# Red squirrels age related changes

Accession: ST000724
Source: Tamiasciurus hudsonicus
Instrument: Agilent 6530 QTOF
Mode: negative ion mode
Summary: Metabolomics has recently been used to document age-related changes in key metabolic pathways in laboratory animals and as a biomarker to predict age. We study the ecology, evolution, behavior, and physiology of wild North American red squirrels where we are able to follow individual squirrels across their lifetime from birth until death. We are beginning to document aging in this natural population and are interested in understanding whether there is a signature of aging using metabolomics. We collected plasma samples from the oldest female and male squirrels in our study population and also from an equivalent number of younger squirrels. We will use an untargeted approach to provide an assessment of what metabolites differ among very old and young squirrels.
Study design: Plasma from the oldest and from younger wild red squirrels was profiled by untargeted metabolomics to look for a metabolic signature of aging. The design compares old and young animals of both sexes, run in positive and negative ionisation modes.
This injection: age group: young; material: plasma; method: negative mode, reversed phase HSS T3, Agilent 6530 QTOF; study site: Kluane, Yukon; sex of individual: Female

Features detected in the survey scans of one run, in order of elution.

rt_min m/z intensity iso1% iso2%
23.05 442.203 7.5e3 - -
23.05 337.235 7.4e3 22 -
23.05 417.184 6.5e3 - -
23.05 615.538 5.6e3 47 16
23.05 369.174 3.5e3 - -
23.05 388.148 3.4e3 - -
23.05 666.450 3.3e3 52 -
23.05 315.253 3.3e3 - -
23.05 398.178 3.1e3 - -
23.05 405.221 2.6e3 - -
23.05 622.412 2.4e3 - -
23.05 397.122 1.8e3 - -
23.05 390.146 1.3e3 - -
23.05 474.208 1.3e3 - -
23.05 395.192 1.2e3 - -
23.06 102.948 1.9e3 - -
23.06 834.547 1.9e3 - -
23.06 446.178 1.9e3 - -
23.06 399.193 1.8e3 - -
23.06 370.182 1.8e3 - -
23.07 704.468 3.3e3 53 -
23.07 456.195 2.5e3 - -
23.08 343.241 4.2e3 17 35
23.08 653.554 3.9e3 50 -
23.08 447.165 3.1e3 27 33
23.08 365.224 2.6e3 25 -
23.08 457.195 2.6e3 - -
23.08 742.483 2.4e3 63 37
23.08 470.189 2.4e3 - -
23.08 433.209 1.8e3 - -
23.08 511.226 1.5e3 - -
23.08 573.192 1.2e3 - -
23.08 480.218 7.4e3 40 -
23.08 455.197 6.5e3 - -
23.08 445.174 4.0e3 - -
23.08 436.191 3.6e3 - -
23.08 426.165 2.9e3 44 -
23.08 494.196 2.1e3 48 -
23.08 717.468 1.5e3 - -
23.08 226.978 1.3e3 - -
23.08 505.213 1.2e3 - -
23.10 568.362 2.1e3 - -
23.10 499.359 1.3e3 - -
23.11 832.534 3.4e3 49 -
23.11 428.184 1.7e3 - -
23.12 860.559 1.6e3 - -
23.13 357.279 4.0e3 26 -
23.13 445.191 2.7e3 - -
23.13 102.950 2.5e3 - -
23.13 435.165 2.2e3 - -
23.13 293.182 1.2e3 - -
23.13 597.354 1.2e3 - -
23.13 468.219 6.1e3 36 -
23.13 363.251 3.5e3 28 -
23.13 424.194 3.1e3 - -
23.13 414.164 2.2e3 - -
23.13 331.242 1.8e3 - -
23.13 482.202 1.7e3 - -
23.13 953.538 1.5e3 71 -
23.13 444.196 1.5e3 - -
23.13 242.944 1.4e3 - -
23.13 489.206 1.2e3 - -
23.13 341.269 1.2e3 - -
23.14 138.895 1.8e3 - -
23.14 218.954 1.8e3 - -
23.14 362.947 1.3e3 - -
23.14 454.211 1.2e3 - -
23.15 610.406 1.6e3 - -
23.16 858.543 2.4e3 71 -
23.16 148.930 1.3e3 - -
23.17 163.898 4.0e3 - -
23.17 129.936 3.3e3 - -
23.17 194.924 1.2e3 - -
23.17 159.947 1.2e3 - -
23.18 217.952 7.5e3 - -
23.18 173.957 2.8e3 - -
23.18 231.931 2.2e3 - -
23.18 165.894 1.6e3 - -
23.19 173.925 4.2e3 - -
23.19 215.032 1.4e3 - -
23.20 119.908 3.9e3 - -
23.20 135.897 1.2e3 - -
23.22 601.209 3.1e3 - -
23.22 692.485 2.1e3 56 -
23.22 825.469 1.9e3 - -
23.22 839.471 1.4e3 - -
23.22 393.269 1.3e3 - -
23.22 681.498 1.3e3 - -
23.22 615.187 1.2e3 - -
23.23 422.229 4.8e3 - -
23.23 708.463 4.5e3 - -
23.23 470.198 4.5e3 - -
23.23 487.229 3.5e3 32 -
23.23 398.215 2.4e3 - -
23.23 680.498 1.8e3 - -
23.23 787.464 1.3e3 - -
23.23 542.166 1.3e3 - -
23.23 446.190 7.7e3 33 36
23.23 932.751 5.1e3 76 -
23.23 907.728 4.8e3 69 67
